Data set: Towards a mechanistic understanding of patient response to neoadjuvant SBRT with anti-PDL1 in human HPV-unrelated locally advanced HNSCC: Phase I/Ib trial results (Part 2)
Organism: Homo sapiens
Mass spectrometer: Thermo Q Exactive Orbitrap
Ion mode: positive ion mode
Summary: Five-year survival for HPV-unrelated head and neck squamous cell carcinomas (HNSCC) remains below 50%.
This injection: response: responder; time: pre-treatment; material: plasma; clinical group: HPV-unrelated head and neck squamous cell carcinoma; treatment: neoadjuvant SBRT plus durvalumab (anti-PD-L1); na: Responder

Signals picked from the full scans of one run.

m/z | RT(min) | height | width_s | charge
83.123 | 1.91 | 3.1e4 | 7 | -
125.529 | 1.91 | 3.0e4 | 3 | -
184.073 | 1.91 | 2.8e5 | 6 | -
98.984 | 1.91 | 2.6e5 | 2 | -
646.415 | 1.91 | 1.7e5 | 1 | -
140.011 | 1.91 | 1.7e5 | 2 | -
785.650 | 1.91 | 1.5e5 | 8 | -
272.258 | 1.91 | 1.5e5 | 2 | -
132.055 | 1.91 | 9.7e4 | 11 | -
125.000 | 1.91 | 8.5e4 | 4 | -
814.687 | 1.91 | 8.4e4 | 4 | -
131.962 | 1.91 | 8.1e4 | 6 | -
178.086 | 1.91 | 8.1e4 | 2 | -
480.212 | 1.91 | 7.2e4 | 2 | -
343.266 | 1.91 | 6.8e4 | 3 | -
401.264 | 1.91 | 6.6e4 | 5 | -
129.958 | 1.91 | 6.5e4 | 6 | -
717.589 | 1.91 | 6.3e4 | 4 | -
766.573 | 1.91 | 6.2e4 | 2 | -
510.355 | 1.91 | 6.0e4 | 3 | -
148.987 | 1.91 | 5.4e4 | 3 | -
756.553 | 1.91 | 5.3e4 | 9 | -
629.389 | 1.91 | 4.6e4 | 2 | -
744.588 | 1.91 | 4.4e4 | 8 | -
184.068 | 1.91 | 4.1e4 | 7 | -
295.226 | 1.91 | 4.0e4 | 3 | -
115.074 | 1.91 | 3.9e4 | 7 | -
814.624 | 1.91 | 3.7e4 | 4 | -
82.998 | 1.91 | 3.5e4 | 6 | -
792.589 | 1.91 | 3.5e4 | 5 | -
83.038 | 1.91 | 3.2e4 | 5 | -
83.082 | 1.91 | 3.2e4 | 8 | -
158.998 | 1.92 | 2.6e5 | 6 | -
368.279 | 1.92 | 2.6e5 | 1 | -
701.558 | 1.92 | 2.5e5 | 8 | 1
731.605 | 1.92 | 2.3e5 | 6 | -
689.559 | 1.92 | 1.7e5 | 8 | 1
160.996 | 1.92 | 1.5e5 | 5 | -
762.591 | 1.92 | 1.4e5 | 6 | -
95.060 | 1.92 | 1.4e5 | 12 | -
121.966 | 1.92 | 1.2e5 | 13 | -
729.590 | 1.92 | 1.1e5 | 8 | 1
734.568 | 1.92 | 1.0e5 | 4 | 1
257.226 | 1.92 | 1.0e5 | 1 | -
200.164 | 1.92 | 7.2e4 | 2 | -
247.166 | 1.92 | 6.8e4 | 2 | -
113.517 | 1.92 | 6.6e4 | 4 | -
288.289 | 1.92 | 6.2e4 | 2 | -
408.247 | 1.92 | 6.2e4 | 7 | -
281.258 | 1.92 | 5.6e4 | 1 | -
352.291 | 1.92 | 5.4e4 | 3 | -
400.763 | 1.92 | 4.9e4 | 7 | -
764.521 | 1.92 | 4.8e4 | 6 | -
281.138 | 1.92 | 4.8e4 | 2 | -
129.127 | 1.92 | 4.4e4 | 1 | -
281.165 | 1.92 | 4.4e4 | 4 | -
742.573 | 1.92 | 4.2e4 | 6 | -
369.351 | 1.92 | 4.1e4 | 7 | -
133.960 | 1.92 | 4.1e4 | 6 | -
349.007 | 1.92 | 3.7e4 | 2 | -
482.360 | 1.92 | 3.6e4 | 5 | -
141.091 | 1.92 | 2.8e4 | 4 | -
750.542 | 1.92 | 2.5e4 | 2 | -
344.279 | 1.93 | 1.3e5 | 2 | -
545.340 | 1.93 | 5.9e4 | 4 | -
357.301 | 1.93 | 2.9e4 | 5 | -
322.259 | 1.93 | 2.5e4 | 2 | -
770.602 | 1.93 | 2.5e4 | 6 | -
244.190 | 1.94 | 3.3e5 | 2 | 1
347.221 | 1.94 | 1.2e5 | 2 | -
544.337 | 1.94 | 2.2e5 | 4 | -
788.612 | 1.94 | 2.1e5 | 8 | 1
186.131 | 1.94 | 2.0e5 | 9 | -
811.666 | 1.94 | 1.7e5 | 9 | 1
813.683 | 1.94 | 1.6e5 | 8 | -
255.206 | 1.94 | 1.4e5 | 3 | -
768.589 | 1.94 | 1.1e5 | 2 | -
558.290 | 1.94 | 9.3e4 | 2 | -
466.316 | 1.94 | 9.0e4 | 2 | -
744.553 | 1.94 | 8.8e4 | 3 | -
98.079 | 1.94 | 8.7e4 | 1 | -
772.584 | 1.94 | 8.0e4 | 4 | -
214.253 | 1.94 | 7.8e4 | 2 | -
787.665 | 1.94 | 7.8e4 | 4 | -
290.140 | 1.94 | 7.3e4 | 2 | -
315.133 | 1.94 | 6.6e4 | 2 | -
794.604 | 1.94 | 6.3e4 | 3 | 1
834.599 | 1.94 | 6.0e4 | 7 | -
675.543 | 1.94 | 5.7e4 | 10 | -
110.522 | 1.94 | 5.6e4 | 1 | -
213.141 | 1.94 | 5.4e4 | 7 | -
310.154 | 1.94 | 5.3e4 | 2 | -
254.247 | 1.94 | 4.5e4 | 3 | -
725.556 | 1.94 | 4.2e4 | 8 | -
172.152 | 1.94 | 4.1e4 | 1 | -
397.324 | 1.94 | 3.0e4 | 7 | -
87.080 | 1.94 | 2.9e4 | 2 | -
197.153 | 1.94 | 2.7e4 | 4 | -
502.292 | 1.94 | 2.7e4 | 4 | -
294.227 | 1.94 | 2.1e4 | 6 | -
780.551 | 1.95 | 1.6e5 | 7 | -
732.608 | 1.95 | 1.1e5 | 6 | -
759.636 | 1.95 | 9.1e4 | 3 | 1
799.668 | 1.95 | 7.9e4 | 4 | -
394.295 | 1.95 | 6.4e4 | 1 | -
227.200 | 1.95 | 6.4e4 | 1 | -
733.556 | 1.95 | 6.0e4 | 5 | -
123.964 | 1.95 | 5.8e4 | 7 | -
289.641 | 1.95 | 5.7e4 | 3 | -
835.603 | 1.95 | 5.4e4 | 5 | -
804.551 | 1.95 | 5.0e4 | 7 | -
139.112 | 1.95 | 4.7e4 | 3 | -
338.341 | 1.95 | 4.2e4 | 7 | -
153.127 | 1.95 | 3.5e4 | 6 | -
119.085 | 1.95 | 3.3e4 | 2 | -
724.527 | 1.95 | 3.2e4 | 3 | -
743.576 | 1.95 | 2.7e4 | 4 | -
370.295 | 1.95 | 2.3e5 | 2 | 1
832.582 | 1.95 | 4.8e4 | 7 | 1
80.948 | 1.95 | 2.3e4 | 5 | -
406.337 | 1.95 | 1.9e4 | 3 | -
478.329 | 1.96 | 3.4e4 | 2 | -
145.023 | 1.96 | 3.2e4 | 3 | -
102.074 | 1.96 | 2.7e4 | 5 | -
302.305 | 1.96 | 1.4e5 | 1 | -
197.165 | 1.96 | 3.0e4 | 3 | -
181.086 | 1.97 | 3.4e5 | 2 | -
807.572 | 1.97 | 2.4e5 | 8 | -
343.285 | 1.97 | 1.3e5 | 5 | 2
732.553 | 1.97 | 1.1e5 | 8 | -
781.555 | 1.97 | 8.9e4 | 7 | -
241.107 | 1.97 | 5.1e4 | 1 | -
836.615 | 1.97 | 4.8e4 | 8 | -
270.315 | 1.97 | 3.9e4 | 1 | -
86.096 | 1.97 | 3.8e4 | 2 | -
352.792 | 1.97 | 3.5e4 | 3 | -
169.122 | 1.97 | 3.4e4 | 3 | -
133.101 | 1.97 | 2.9e4 | 2 | -
284.330 | 1.97 | 2.8e4 | 2 | -
183.149 | 1.97 | 2.2e4 | 2 | -
815.690 | 1.97 | 2.2e4 | 3 | -
647.511 | 1.97 | 2.0e4 | 3 | -
796.582 | 1.97 | 1.8e4 | 4 | -
747.607 | 1.97 | 1.5e4 | 4 | -
446.325 | 1.97 | 6.7e4 | 2 | -
786.655 | 1.97 | 5.7e4 | 8 | -
240.232 | 1.97 | 4.4e4 | 1 | -
770.565 | 1.97 | 2.7e4 | 2 | -
268.263 | 1.97 | 2.6e4 | 2 | -
750.542 | 1.97 | 2.1e4 | 3 | -
774.599 | 1.97 | 2.0e4 | 2 | -
504.343 | 1.97 | 1.8e4 | 2 | -
769.558 | 1.97 | 1.6e4 | 4 | -
466.329 | 1.97 | 1.4e4 | 2 | -
300.289 | 1.98 | 2.0e5 | 1 | -
214.180 | 1.98 | 1.3e5 | 2 | -
282.278 | 1.98 | 7.0e4 | 2 | -
583.254 | 1.98 | 4.2e4 | 1 | -
746.567 | 1.98 | 2.7e4 | 2 | -
809.651 | 1.98 | 2.6e4 | 3 | -
228.268 | 1.98 | 2.4e4 | 3 | -
442.337 | 1.98 | 1.8e4 | 2 | -
726.559 | 1.98 | 1.6e4 | 3 | -
372.310 | 1.99 | 1.8e5 | 1 | 1
480.344 | 1.99 | 1.2e5 | 3 | 1
423.288 | 1.99 | 7.5e4 | 1 | -
227.164 | 1.99 | 5.3e4 | 1 | -
209.153 | 1.99 | 5.1e4 | 2 | -
112.519 | 1.99 | 3.2e4 | 2 | -
407.748 | 1.99 | 2.9e4 | 3 | -
446.238 | 1.99 | 2.7e4 | 2 | -
763.595 | 1.99 | 2.6e4 | 3 | -
767.577 | 1.99 | 2.3e4 | 3 | -
718.594 | 1.99 | 1.9e4 | 2 | -
233.914 | 1.99 | 1.3e4 | 3 | -
258.279 | 1.99 | 9.2e4 | 2 | -
295.226 | 1.99 | 2.6e4 | 1 | -
322.258 | 1.99 | 1.4e4 | 2 | -
398.326 | 2.00 | 2.0e5 | 1 | 1
331.247 | 2.00 | 5.3e4 | 2 | -
448.341 | 2.00 | 1.3e5 | 1 | 1
408.748 | 2.00 | 6.7e3 | 2 | -
256.299 | 2.01 | 2.9e4 | 2 | -
136.022 | 2.01 | 1.9e4 | 4 | -
474.357 | 2.01 | 1.5e4 | 1 | -
124.087 | 2.02 | 5.4e4 | 5 | -
272.258 | 2.02 | 4.6e4 | 2 | -
298.346 | 2.02 | 2.4e4 | 1 | -
228.195 | 2.03 | 3.3e5 | 2 | 1
450.357 | 2.03 | 6.4e4 | 2 | 1
250.177 | 2.03 | 2.3e4 | 2 | -
211.169 | 2.03 | 1.5e4 | 2 | -
193.158 | 2.03 | 1.2e4 | 2 | -
273.253 | 2.04 | 9.1e3 | 2 | -
145.041 | 2.04 | 7.0e3 | 6 | -
130.086 | 2.04 | 4.6e3 | 2 | -
125.071 | 2.04 | 4.4e3 | 7 | -
400.341 | 2.04 | 1.9e5 | 2 | 1
506.360 | 2.04 | 6.4e3 | 2 | -
761.641 | 2.04 | 4.4e3 | 7 | -
279.093 | 2.05 | 2.1e5 | 2 | -
332.330 | 2.05 | 1.1e5 | 2 | 1
378.240 | 2.05 | 3.6e4 | 2 | -
213.146 | 2.05 | 3.6e4 | 2 | -
510.354 | 2.05 | 3.5e4 | 3 | 1
450.320 | 2.05 | 3.5e4 | 2 | 1
191.164 | 2.05 | 3.2e4 | 2 | -
283.237 | 2.05 | 2.3e4 | 2 | -
432.309 | 2.05 | 2.0e4 | 2 | -
724.527 | 2.05 | 1.3e4 | 4 | -
820.620 | 2.05 | 8.7e3 | 4 | -
831.569 | 2.05 | 8.6e3 | 4 | -
753.587 | 2.05 | 8.1e3 | 4 | -
794.569 | 2.05 | 7.7e3 | 4 | -
838.628 | 2.05 | 7.2e3 | 3 | -
793.593 | 2.05 | 6.8e3 | 2 | -
829.553 | 2.05 | 6.7e3 | 4 | -
743.575 | 2.05 | 4.9e3 | 3 | -
771.607 | 2.05 | 4.8e3 | 4 | -
452.373 | 2.06 | 1.7e4 | 2 | -
796.525 | 2.06 | 7.4e3 | 3 | -
716.522 | 2.06 | 6.8e3 | 3 | -
540.365 | 2.06 | 6.5e3 | 2 | -
673.527 | 2.06 | 6.3e3 | 6 | -
742.537 | 2.06 | 5.4e3 | 5 | -
848.519 | 2.07 | 5.8e3 | 5 | -
225.196 | 2.08 | 4.1e4 | 2 | -
371.326 | 2.09 | 3.5e4 | 2 | 1
194.154 | 2.09 | 1.0e4 | 2 | -
616.175 | 2.09 | 8.6e3 | 15 | -
824.503 | 2.09 | 5.2e3 | 10 | -
868.489 | 2.09 | 5.0e3 | 3 | -
158.154 | 2.10 | 2.4e5 | 2 | -
209.153 | 2.10 | 7.7e4 | 2 | 1
111.522 | 2.10 | 4.7e3 | 3 | -
241.227 | 2.10 | 1.1e4 | 3 | -
341.360 | 2.10 | 6.1e3 | 3 | -
432.237 | 2.11 | 7.3e4 | 2 | -
81.045 | 2.13 | 5.2e4 | 2 | -
113.071 | 2.13 | 4.5e4 | 2 | -
340.357 | 2.13 | 1.5e4 | 6 | -
100.112 | 2.13 | 6.1e3 | 11 | -
300.289 | 2.13 | 2.0e4 | 1 | -
366.373 | 2.13 | 1.7e4 | 3 | -
822.490 | 2.13 | 1.2e4 | 2 | -
786.656 | 2.13 | 1.0e4 | 3 | -
846.502 | 2.13 | 1.0e4 | 8 | -
299.148 | 2.13 | 7.2e3 | 3 | -
708.263 | 2.13 | 5.5e3 | 6 | -
415.211 | 2.15 | 2.2e5 | 2 | 1
460.269 | 2.15 | 1.7e4 | 2 | -
119.085 | 2.15 | 1.7e4 | 3 | -
212.201 | 2.15 | 1.2e5 | 2 | -
437.192 | 2.15 | 6.3e4 | 2 | 1
281.138 | 2.15 | 1.2e4 | 2 | -
428.373 | 2.15 | 1.1e4 | 3 | -
872.521 | 2.15 | 8.5e3 | 6 | -
845.493 | 2.15 | 6.8e3 | 4 | -
146.833 | 2.15 | 6.5e3 | 7 | -
846.491 | 2.16 | 7.6e3 | 4 | -
145.031 | 2.17 | 1.4e4 | 4 | -
500.276 | 2.17 | 1.3e4 | 3 | -
302.232 | 2.17 | 9.6e3 | 2 | -
147.128 | 2.17 | 5.7e3 | 3 | -
217.104 | 2.17 | 5.2e3 | 4 | -
307.187 | 2.17 | 1.9e4 | 2 | -
360.362 | 2.17 | 8.5e3 | 3 | -
102.947 | 2.17 | 4.6e3 | 4 | -
106.950 | 2.17 | 4.1e3 | 2 | -
145.041 | 2.18 | 8.2e3 | 3 | -
179.093 | 2.19 | 4.9e4 | 1 | -
339.345 | 2.19 | 5.8e3 | 3 | -
140.082 | 2.19 | 1.6e5 | 2 | -
81.045 | 2.19 | 9.8e4 | 2 | -
113.071 | 2.19 | 7.9e4 | 2 | -
95.060 | 2.19 | 2.1e4 | 2 | -
97.076 | 2.19 | 2.0e4 | 3 | -
80.049 | 2.20 | 1.2e4 | 3 | -
281.164 | 2.22 | 3.4e4 | 2 | 1
144.933 | 2.23 | 1.2e4 | 5 | -
88.068 | 2.23 | 4.4e3 | 6 | -
81.045 | 2.23 | 7.8e4 | 2 | -
113.071 | 2.23 | 5.1e4 | 2 | -
95.060 | 2.23 | 2.9e4 | 2 | -
832.581 | 2.25 | 3.1e4 | 4 | -
820.490 | 2.25 | 2.8e4 | 5 | -
429.372 | 2.25 | 2.8e4 | 3 | -
834.599 | 2.25 | 2.4e4 | 2 | 1
104.107 | 2.25 | 1.8e4 | 6 | -
844.489 | 2.25 | 1.7e4 | 5 | -
186.008 | 2.25 | 1.3e4 | 4 | -
226.011 | 2.25 | 9.4e3 | 6 | -
327.213 | 2.25 | 8.4e3 | 5 | -
106.950 | 2.25 | 7.2e3 | 4 | -
253.227 | 2.25 | 3.0e4 | 3 | -
828.550 | 2.25 | 1.2e4 | 5 | -
104.952 | 2.25 | 9.2e3 | 7 | -
431.383 | 2.25 | 8.2e3 | 3 | -
81.045 | 2.26 | 9.4e4 | 2 | -
113.071 | 2.26 | 6.1e4 | 2 | -
144.941 | 2.26 | 1.3e4 | 11 | -
171.943 | 2.27 | 4.3e4 | 14 | -
148.987 | 2.27 | 1.9e4 | 5 | -
133.960 | 2.27 | 1.5e4 | 7 | -
173.941 | 2.27 | 1.8e4 | 11 | -
145.023 | 2.27 | 1.6e4 | 4 | -
145.033 | 2.27 | 1.4e4 | 10 | -
131.956 | 2.27 | 1.4e4 | 8 | -
145.021 | 2.27 | 1.3e4 | 9 | -
144.923 | 2.27 | 8.1e3 | 8 | -
210.127 | 2.27 | 6.4e3 | 3 | -
90.977 | 2.28 | 3.2e4 | 29 | -
121.974 | 2.28 | 2.6e4 | 7 | -
794.567 | 2.28 | 8.8e3 | 4 | -
74.096 | 2.28 | 1.2e5 | 3 | 1
131.962 | 2.28 | 3.9e4 | 7 | -
82.945 | 2.28 | 3.6e4 | 2 | -
88.112 | 2.28 | 3.5e4 | 4 | -
129.958 | 2.28 | 2.3e4 | 5 | -
106.957 | 2.28 | 2.1e4 | 5 | -
88.076 | 2.28 | 1.8e4 | 3 | -
821.494 | 2.28 | 1.4e4 | 4 | 1
332.330 | 2.28 | 1.3e4 | 2 | -
144.934 | 2.28 | 1.2e4 | 9 | -
756.551 | 2.28 | 7.8e3 | 2 | -
102.947 | 2.28 | 6.9e3 | 4 | -
803.536 | 2.28 | 5.2e3 | 5 | -
757.619 | 2.29 | 5.4e3 | 2 | -
399.250 | 2.32 | 5.1e4 | 2 | -
526.292 | 2.32 | 1.5e4 | 2 | -
145.029 | 2.32 | 7.9e3 | 5 | -
616.176 | 2.32 | 6.2e3 | 7 | -
140.082 | 2.32 | 2.1e5 | 2 | -
81.045 | 2.32 | 1.6e5 | 2 | -
113.071 | 2.32 | 1.2e5 | 2 | -
179.092 | 2.32 | 6.3e4 | 4 | -
122.071 | 2.32 | 4.9e4 | 4 | -
95.060 | 2.32 | 4.3e4 | 2 | -
138.066 | 2.32 | 3.9e4 | 4 | -
97.076 | 2.32 | 3.3e4 | 4 | -
152.081 | 2.32 | 2.0e4 | 4 | -
84.057 | 2.32 | 1.6e4 | 6 | -
144.837 | 2.32 | 1.1e4 | 5 | -
145.127 | 2.33 | 1.0e4 | 4 | -
88.067 | 2.33 | 4.6e3 | 6 | -
186.008 | 2.34 | 1.1e4 | 3 | -
145.031 | 2.34 | 1.1e4 | 6 | -
98.071 | 2.34 | 4.6e4 | 4 | -
103.131 | 2.34 | 8.2e3 | 3 | -
792.587 | 2.35 | 4.9e3 | 4 | -
256.299 | 2.35 | 3.8e3 | 4 | -
90.507 | 2.36 | 4.2e3 | 3 | -
74.096 | 2.36 | 7.4e4 | 2 | -
802.534 | 2.36 | 1.4e4 | 13 | -
830.565 | 2.36 | 1.0e4 | 4 | -
221.870 | 2.36 | 7.6e3 | 5 | -
799.667 | 2.36 | 5.6e3 | 3 | -
219.872 | 2.36 | 5.6e3 | 5 | -
804.550 | 2.37 | 5.0e4 | 16 | 1
828.550 | 2.37 | 1.2e4 | 4 | 1
194.154 | 2.37 | 7.4e3 | 2 | -
144.931 | 2.37 | 7.0e3 | 7 | -
834.598 | 2.38 | 2.0e4 | 17 | -
253.227 | 2.38 | 1.5e4 | 2 | -
478.292 | 2.38 | 1.3e4 | 3 | -
872.521 | 2.38 | 5.8e3 | 3 | -
796.076 | 2.38 | 5.4e3 | 9 | 2
862.508 | 2.38 | 4.4e3 | 8 | -
262.179 | 2.38 | 4.2e3 | 3 | -
121.966 | 2.40 | 6.1e4 | 10 | -
502.292 | 2.40 | 4.2e4 | 5 | 1
772.584 | 2.40 | 7.6e3 | 5 | -
145.126 | 2.40 | 5.4e3 | 3 | -
452.276 | 2.40 | 4.0e3 | 4 | -
186.008 | 2.40 | 4.0e3 | 3 | -
780.551 | 2.41 | 1.2e5 | 19 | 1
783.572 | 2.41 | 1.0e5 | 20 | -
832.582 | 2.41 | 3.4e4 | 15 | 1
524.274 | 2.41 | 1.5e4 | 3 | -
145.023 | 2.41 | 8.3e3 | 3 | -
496.339 | 2.41 | 6.5e3 | 17 | -
144.939 | 2.41 | 5.2e3 | 3 | -
782.060 | 2.41 | 5.0e3 | 5 | -
90.507 | 2.41 | 4.8e3 | 3 | -
764.521 | 2.41 | 4.4e3 | 5 | -
118.122 | 2.41 | 4.0e3 | 11 | -
689.558 | 2.42 | 8.2e3 | 16 | -
750.541 | 2.43 | 5.0e3 | 4 | -
766.572 | 2.43 | 4.6e3 | 6 | -
327.250 | 2.43 | 1.1e4 | 2 | -
528.308 | 2.43 | 6.3e3 | 3 | -
81.045 | 2.44 | 1.0e5 | 2 | -
113.071 | 2.44 | 8.6e4 | 2 | -
74.060 | 2.44 | 1.4e4 | 20 | -
110.071 | 2.44 | 1.0e4 | 3 | -
111.020 | 2.46 | 4.3e4 | 8 | -
795.573 | 2.46 | 7.1e3 | 17 | -
145.033 | 2.46 | 5.3e3 | 7 | -
795.067 | 2.46 | 3.5e3 | 2 | -
136.062 | 2.46 | 3.2e3 | 6 | -
